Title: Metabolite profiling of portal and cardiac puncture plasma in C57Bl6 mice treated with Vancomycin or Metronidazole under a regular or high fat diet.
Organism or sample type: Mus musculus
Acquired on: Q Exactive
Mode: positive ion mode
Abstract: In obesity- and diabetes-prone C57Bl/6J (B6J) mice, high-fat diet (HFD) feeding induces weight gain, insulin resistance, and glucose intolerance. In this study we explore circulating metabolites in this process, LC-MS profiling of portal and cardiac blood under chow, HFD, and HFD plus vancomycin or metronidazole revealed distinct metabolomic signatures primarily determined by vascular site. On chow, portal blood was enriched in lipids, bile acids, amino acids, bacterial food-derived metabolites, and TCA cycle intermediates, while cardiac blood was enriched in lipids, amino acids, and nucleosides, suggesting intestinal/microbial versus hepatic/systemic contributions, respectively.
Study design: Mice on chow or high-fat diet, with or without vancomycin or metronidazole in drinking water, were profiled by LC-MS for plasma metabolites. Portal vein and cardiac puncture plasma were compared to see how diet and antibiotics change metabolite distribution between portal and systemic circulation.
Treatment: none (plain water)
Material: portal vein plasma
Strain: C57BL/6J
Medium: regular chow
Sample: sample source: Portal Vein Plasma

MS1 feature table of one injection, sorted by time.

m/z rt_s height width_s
102.127 532 2.4e6 3
162.088 532 2.8e5 2
171.076 532 2.8e5 3
477.117 532 2.1e5 2
339.110 532 2.5e5 3
147.075 532 2.5e5 5
280.076 532 2.3e5 4
196.153 532 2.3e5 8
584.854 532 2.1e5 5
132.076 532 2.2e6 4
189.086 532 2.0e6 4
455.135 532 1.9e6 2
262.138 532 3.6e5 3
471.109 532 2.4e5 2
218.078 532 2.2e5 2
165.119 533 4.7e5 4
103.038 533 2.4e5 2
261.044 533 2.6e5 2
248.147 534 2.0e6 5
323.215 534 3.5e6 2
142.025 534 6.4e5 9
159.996 534 2.7e5 3
167.012 534 2.7e6 1
163.109 534 3.5e6 4
164.118 535 1.1e6 5
628.879 535 9.7e5 9
296.053 535 2.9e5 3
126.054 535 2.5e5 3
200.067 535 2.4e5 3
160.133 535 2.9e5 2
184.093 536 1.8e6 5
628.377 536 1.7e6 8
347.010 536 3.4e5 3
138.054 536 3.1e6 1
141.065 536 9.1e5 7
176.127 536 8.0e5 6
195.122 536 6.8e5 458
84.959 536 1.8e6 2
629.380 536 4.5e5 7
111.038 538 7.2e5 8
